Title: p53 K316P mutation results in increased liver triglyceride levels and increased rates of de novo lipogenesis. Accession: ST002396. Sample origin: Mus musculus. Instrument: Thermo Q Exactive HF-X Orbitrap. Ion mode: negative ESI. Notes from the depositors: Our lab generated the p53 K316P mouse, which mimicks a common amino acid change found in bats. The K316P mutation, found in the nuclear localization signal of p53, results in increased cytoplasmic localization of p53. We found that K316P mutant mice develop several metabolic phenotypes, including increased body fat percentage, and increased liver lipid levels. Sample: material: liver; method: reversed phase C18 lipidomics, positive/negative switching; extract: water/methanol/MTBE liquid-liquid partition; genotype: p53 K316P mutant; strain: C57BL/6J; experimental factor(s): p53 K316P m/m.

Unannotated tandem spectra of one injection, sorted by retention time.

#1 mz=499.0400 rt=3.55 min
strong (>30%): 215.3017 453.0338
medium (5-30%): 60.8574 60.8605 173.7694 162.6828 67.6136 68.5414 269.6099 279.4445 90.1546 134.7685

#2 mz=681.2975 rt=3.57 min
strong (>30%): 78.9579 217.9684 217.9451 596.3837 97.9743
medium (5-30%): 220.8281

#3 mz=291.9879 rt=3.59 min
strong (>30%): 291.9871 228.0250
weak (<5%): 252.2277 256.9389

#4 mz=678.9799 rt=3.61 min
strong (>30%): 166.9917 217.0470
medium (5-30%): 85.0631 143.9579 581.4987 127.9910 148.9485

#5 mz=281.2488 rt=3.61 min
strong (>30%): 281.2488
medium (5-30%): 240.9892 260.9954
weak (<5%): 232.9835 194.9854 218.7791 99.0921 68.0053

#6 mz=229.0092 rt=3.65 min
strong (>30%): 229.0090

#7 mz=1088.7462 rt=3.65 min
strong (>30%): 214.9789 197.1296 155.0819 214.9542
medium (5-30%): 302.1909 1088.7561 757.8145 143.1186 101.0709 758.9542

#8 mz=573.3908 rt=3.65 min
strong (>30%): 288.2928 214.9610
medium (5-30%): 60.9291 177.8776 180.1743 78.9578 344.8319 476.5268 300.8563

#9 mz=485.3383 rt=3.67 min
strong (>30%): 288.2926
medium (5-30%): 196.0376
weak (<5%): 485.3435 78.9578 140.0107 214.0486

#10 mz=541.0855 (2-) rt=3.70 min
strong (>30%): 497.0954 213.0140 255.2328 217.4576
medium (5-30%): 256.2360 60.6855 195.0228 109.2327 405.7368 50.5440 159.4752 101.9584

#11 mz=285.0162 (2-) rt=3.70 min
strong (>30%): 257.0212
medium (5-30%): 264.9897 216.9885 217.4520 244.9833 60.6834 178.9914 265.2881 120.3105 219.9008 191.1412 236.5042 103.2598

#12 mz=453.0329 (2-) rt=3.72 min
strong (>30%): 255.2331
medium (5-30%): 453.0349 256.2364 213.0141 196.0376 216.6690 143.0108 78.9578
weak (<5%): 140.0117 173.2236 239.0102 163.0124 60.7281 254.4421

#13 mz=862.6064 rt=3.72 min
strong (>30%): 60.9807 213.0139 621.8020 550.9702 255.7361 441.4538 211.1554 150.9603 142.9354

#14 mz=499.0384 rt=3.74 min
strong (>30%): 453.0323
medium (5-30%): 213.0137 196.0341 64.0279

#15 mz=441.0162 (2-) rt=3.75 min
strong (>30%): 441.0155
medium (5-30%): 217.1600 217.1828 400.9944 60.6992
weak (<5%): 96.9590 79.1653 68.8850 159.8745 75.1405

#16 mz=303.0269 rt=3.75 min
strong (>30%): 257.0208 216.9892
medium (5-30%): 262.9936 254.9862 282.9794 60.9849 217.1549 79.9564 83.9359 112.9352

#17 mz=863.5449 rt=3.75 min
strong (>30%): 213.0136 60.9794 60.9825 372.7833 479.5467 326.2618 549.5995 321.2901

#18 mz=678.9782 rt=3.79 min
strong (>30%): 166.9916 60.9812
medium (5-30%): 224.2659 62.9339

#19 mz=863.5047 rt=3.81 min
strong (>30%): 213.0137 60.9805 539.8679 330.7236 396.7634 435.0281 88.1028 747.9535 213.0388 109.0572

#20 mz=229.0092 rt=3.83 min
strong (>30%): 229.0091

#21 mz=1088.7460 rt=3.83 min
strong (>30%): 197.1286 302.2375 143.1182 155.0815 893.6144 186.1241 1088.7523
medium (5-30%): 965.5909 256.2024 446.1192 337.2613 79.9744 144.1022

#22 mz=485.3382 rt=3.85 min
strong (>30%): 288.2926
medium (5-30%): 196.0373 78.9579
weak (<5%): 140.0110 485.3440 96.9589 330.8113

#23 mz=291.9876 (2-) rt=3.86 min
strong (>30%): 291.9872 228.0248
weak (<5%): 60.9883 112.4037 127.5577

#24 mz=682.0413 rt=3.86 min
strong (>30%): 453.0330 60.9801 302.2411 213.0133 682.0366 678.4467 200.1234 269.7321

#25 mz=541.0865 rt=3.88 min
strong (>30%): 497.0938 213.0138 215.1060 215.0782
medium (5-30%): 60.8991 302.1909 255.2328 284.0240 78.0182 127.9417 89.1213

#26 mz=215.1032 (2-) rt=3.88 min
strong (>30%): 194.9875 186.8970 122.8931 166.9921 125.8725 60.8562
medium (5-30%): 128.9941 198.5553 157.8621 95.5326 193.3653 63.4156 65.1973 120.8916

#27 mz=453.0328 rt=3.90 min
strong (>30%): 453.0347 213.0144
medium (5-30%): 255.2342 143.0109 92.9945 160.2002

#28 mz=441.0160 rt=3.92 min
strong (>30%): 441.0162
medium (5-30%): 217.1675
weak (<5%): 96.9590 324.9967

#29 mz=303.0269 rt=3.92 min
strong (>30%): 257.0215 282.9816
medium (5-30%): 216.9886 60.9843 254.9853 262.9940 234.9984 225.1240 217.1514 283.9510

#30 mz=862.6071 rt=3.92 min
strong (>30%): 213.0139 177.0157 444.8976 599.1795 315.2414

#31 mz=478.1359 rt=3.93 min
strong (>30%): 281.2484 405.1049 125.8721
medium (5-30%): 126.8801 157.8620 78.9577 478.1337 214.0475 71.0865

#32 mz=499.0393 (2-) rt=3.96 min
strong (>30%): 453.0316 216.5114
medium (5-30%): 60.7391 56.8376 200.9960 458.9879 173.0181 101.7433 74.4536 93.7468

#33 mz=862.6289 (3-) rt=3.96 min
strong (>30%): 1699.5693

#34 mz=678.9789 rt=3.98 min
strong (>30%): 166.9912 217.4509
medium (5-30%): 196.1000 101.4191 132.7191 140.2702 232.5360 120.2193 51.1499

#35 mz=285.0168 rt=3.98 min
strong (>30%): 257.0217
medium (5-30%): 244.9835 264.9896 178.9915 216.9891 94.9843

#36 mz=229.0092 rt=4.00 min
strong (>30%): 229.0091

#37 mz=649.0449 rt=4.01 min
strong (>30%): 649.0474 60.9827
medium (5-30%): 282.7413 177.0179 267.0482 388.9243 80.1044 60.9859 232.2699

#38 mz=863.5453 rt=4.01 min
strong (>30%): 213.0140 60.9822 704.7610 851.4893 339.2978 119.1593 222.9865

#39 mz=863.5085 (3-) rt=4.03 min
strong (>30%): 435.0211

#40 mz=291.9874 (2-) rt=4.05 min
strong (>30%): 228.0249 291.9873
medium (5-30%): 217.3281
weak (<5%): 60.6891 215.2758 131.5029 200.8315 55.1031

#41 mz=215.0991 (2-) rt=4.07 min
strong (>30%): 194.9869 122.8930 186.8969 166.9920 125.8723
medium (5-30%): 195.0056 128.9949 218.9293 157.8625 218.9505 153.1281 60.6318 116.9953 116.2644

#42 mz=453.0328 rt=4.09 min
strong (>30%): 453.0344 213.0141
medium (5-30%): 143.0105 255.2332 213.0332 442.2597

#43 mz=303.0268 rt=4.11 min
strong (>30%): 257.0214 282.9808 217.1663
medium (5-30%): 216.9895 217.1395 262.9918 156.0855

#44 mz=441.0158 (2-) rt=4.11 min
strong (>30%): 441.0162
medium (5-30%): 302.2339 60.9837 96.9589 215.6923 400.9803 215.6591
weak (<5%): 207.0093 130.0889 243.5795 92.8529 76.6816

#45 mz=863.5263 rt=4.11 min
strong (>30%): 213.0143 60.9831 60.9800 245.1030 289.9213 107.8710 144.0118 537.0996 134.1080 400.2493 158.9169
medium (5-30%): 312.8461

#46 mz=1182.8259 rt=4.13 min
strong (>30%): 1127.8916 839.5525 840.4603 454.2975 363.0520 241.9388

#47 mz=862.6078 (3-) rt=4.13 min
strong (>30%): 302.2384

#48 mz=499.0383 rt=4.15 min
strong (>30%): 453.0332
medium (5-30%): 213.0130 343.8727 169.1767

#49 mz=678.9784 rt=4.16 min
strong (>30%): 166.9919 217.0365
medium (5-30%): 600.6806 412.4278 56.9872 346.9954 351.1914

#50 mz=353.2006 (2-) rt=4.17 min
strong (>30%): 353.2006 96.9590
medium (5-30%): 217.4437 60.6854 266.9867
weak (<5%): 127.4778 227.3543 187.1754 130.2569 268.0992 62.0033 67.9758

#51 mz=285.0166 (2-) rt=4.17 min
strong (>30%): 257.0209
medium (5-30%): 264.9904 244.9836 217.4489 216.9892 59.8406 61.4789 52.5963 97.0653 63.9384

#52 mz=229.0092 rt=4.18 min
strong (>30%): 229.0091
weak (<5%): 214.8851

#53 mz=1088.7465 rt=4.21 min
strong (>30%): 197.1291 155.0820 302.2446 1088.7366 143.1187 893.6224 257.1623 704.5463 508.3577 256.2030 637.0668 169.0985 101.0706 186.1244

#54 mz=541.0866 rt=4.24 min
strong (>30%): 497.0959 215.0907 213.0143
medium (5-30%): 60.8990 302.2307 483.0385 166.0258 126.0653 399.1182 99.0732

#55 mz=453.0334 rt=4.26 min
strong (>30%): 453.0353 213.0139
medium (5-30%): 143.0107 126.8800 392.9829 255.2332 50.9964 108.0342

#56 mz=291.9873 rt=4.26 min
strong (>30%): 228.0250 291.9873
medium (5-30%): 214.9903
weak (<5%): 60.9249 60.9280 77.9644

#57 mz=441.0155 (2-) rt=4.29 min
strong (>30%): 441.0164
medium (5-30%): 215.6835 60.8074 96.9587 60.8104 69.6784 62.0006 77.6360
weak (<5%): 76.8939 134.2854 113.1943 56.9138

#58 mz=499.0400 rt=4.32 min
strong (>30%): 453.0316
medium (5-30%): 302.1935 60.9851 378.8695 94.9098 164.9135

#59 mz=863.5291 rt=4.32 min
strong (>30%): 215.2676 213.0152 215.2427
medium (5-30%): 246.7637 227.0620 189.8196 73.0444

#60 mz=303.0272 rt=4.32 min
strong (>30%): 257.0220 216.8194 282.9820
medium (5-30%): 216.9898 235.0007 262.9930

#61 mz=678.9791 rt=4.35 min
strong (>30%): 166.9917 60.9819
medium (5-30%): 234.9427 364.2043 241.7334 155.8097 449.0782 273.9585 79.0351

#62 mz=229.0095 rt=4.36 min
strong (>30%): 229.0094

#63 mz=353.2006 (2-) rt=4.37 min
strong (>30%): 353.2013 96.9591
medium (5-30%): 216.5053 60.9929 332.9834 266.9865 60.9899 312.9939
weak (<5%): 58.5671 52.0567 61.5694 53.9985

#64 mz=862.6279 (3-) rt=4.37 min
strong (>30%): 863.0681 862.0714
weak (<5%): 861.8768

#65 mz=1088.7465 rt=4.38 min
strong (>30%): 197.1290 302.2375 1088.7577 155.0822 101.0709 256.2061 511.3202
medium (5-30%): 216.1271 243.9720 243.7920 136.8914 126.9897

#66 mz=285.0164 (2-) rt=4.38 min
strong (>30%): 257.0218
medium (5-30%): 264.9903 244.9842 217.4284 216.9893 60.6829 52.4717 106.7371 85.5482 95.0837 73.1990 84.4168 57.3556 52.4986

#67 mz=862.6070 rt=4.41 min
strong (>30%): 213.0142 60.9804 141.9706 326.9286 360.7083 147.8596

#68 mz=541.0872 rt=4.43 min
strong (>30%): 497.0981 213.0146
medium (5-30%): 60.9891 468.4670 195.0244

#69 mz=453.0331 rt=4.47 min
strong (>30%): 453.0356 213.0146
medium (5-30%): 143.0105 51.9874

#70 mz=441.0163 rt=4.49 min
strong (>30%): 441.0162
medium (5-30%): 96.9586
weak (<5%): 115.8583 272.0916 162.0229

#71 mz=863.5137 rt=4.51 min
strong (>30%): 213.0142 60.9820 302.2380 568.3423 784.9988 710.3364 308.1394

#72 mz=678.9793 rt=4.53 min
strong (>30%): 166.9918
medium (5-30%): 382.0219 434.2692 87.0808 136.9499

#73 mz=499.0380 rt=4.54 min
strong (>30%): 453.0335 217.1703
medium (5-30%): 61.0786 486.2470

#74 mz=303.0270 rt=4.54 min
strong (>30%): 257.0218 217.1581 282.9815 216.9895
medium (5-30%): 262.9933 254.9853

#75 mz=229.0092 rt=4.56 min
strong (>30%): 229.0091

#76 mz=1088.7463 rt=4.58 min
strong (>30%): 197.1290 155.0815 143.1181 186.1232 1088.7522 893.6157 101.0705 976.7059 237.0178 995.3115

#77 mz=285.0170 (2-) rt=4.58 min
strong (>30%): 257.0211 264.9909
medium (5-30%): 244.9844 217.4522 216.9892 217.4280 256.9873 178.9916 60.6853 56.0965 91.7896 75.0071 73.3000 90.8685

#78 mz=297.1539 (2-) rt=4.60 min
strong (>30%): 297.1534
medium (5-30%): 183.0118
weak (<5%): 217.2450 256.9845 276.9912 228.9883 184.0194 60.6926 114.1757 70.3088

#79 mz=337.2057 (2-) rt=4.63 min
strong (>30%): 337.2058 96.9590
medium (5-30%): 316.9798 102.9477 215.7886 146.9370
weak (<5%): 60.7999 276.9917 296.9963 228.2303 216.7411 54.5991 250.9984 69.0061

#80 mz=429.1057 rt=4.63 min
strong (>30%): 429.1053 126.8800 125.8724
medium (5-30%): 215.7608 215.7857 157.8623 181.0276 138.8330 215.8207

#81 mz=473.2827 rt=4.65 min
strong (>30%): 473.2827
medium (5-30%): 215.8572 215.8311
weak (<5%): 302.1945 452.9913 205.1578 311.1649 419.8300 203.8072 135.0748

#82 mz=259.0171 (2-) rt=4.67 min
strong (>30%): 259.0175
medium (5-30%): 213.0141 143.0107 214.8641 239.0149
weak (<5%): 163.0174 211.0162 192.9890 218.9873 190.9923 60.9695 257.0040 189.0159 102.9475

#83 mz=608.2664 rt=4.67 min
strong (>30%): 78.9579 224.0688
medium (5-30%): 210.0537 564.2801 283.2629 168.0419 201.1035 191.0418 136.9362 58.0238

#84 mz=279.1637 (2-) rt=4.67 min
strong (>30%): 279.1631 96.9589
weak (<5%): 215.5040 215.4778 238.9922 258.9959 60.8350 231.0057 92.9605 259.0218 116.9952 111.8829 131.2975

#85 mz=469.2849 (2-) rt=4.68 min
strong (>30%): 469.2839 215.4921 96.9588
medium (5-30%): 215.4663 60.8315 246.2094 309.7547 60.8347 129.8666 81.0355 78.3621 88.9626 53.5639

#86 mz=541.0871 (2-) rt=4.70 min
strong (>30%): 497.0966 213.0149
medium (5-30%): 60.9888 308.1819 90.6651 74.9094 50.4856 193.5217 439.8831 67.1862 111.1348 68.8343 70.3514 65.5473

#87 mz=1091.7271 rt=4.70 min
strong (>30%): 283.2637 508.3388 302.1887
medium (5-30%): 385.4256 708.8909 280.8569 241.2366 620.1240 550.4986 121.0231 171.9753 92.0975

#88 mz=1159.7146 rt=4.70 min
strong (>30%): 215.8252 215.7987 112.9844 275.1310 803.7505 1100.4073 128.9202

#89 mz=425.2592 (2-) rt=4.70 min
strong (>30%): 425.2582 96.9591
medium (5-30%): 215.7928 60.7949 364.9825 61.6719 123.9795 302.2375
weak (<5%): 357.1313 235.0230 67.8771 75.1741

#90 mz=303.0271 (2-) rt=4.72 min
strong (>30%): 59.0127 259.2428 257.0211 79.9562
medium (5-30%): 216.9892 205.1954 282.9778 60.9843 262.9937 283.0047 285.2234 231.2107 242.9879 80.9638

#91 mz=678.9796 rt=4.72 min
strong (>30%): 166.9918 60.9860 311.5389
medium (5-30%): 321.9576 55.3233 76.8266 58.1693 100.8000
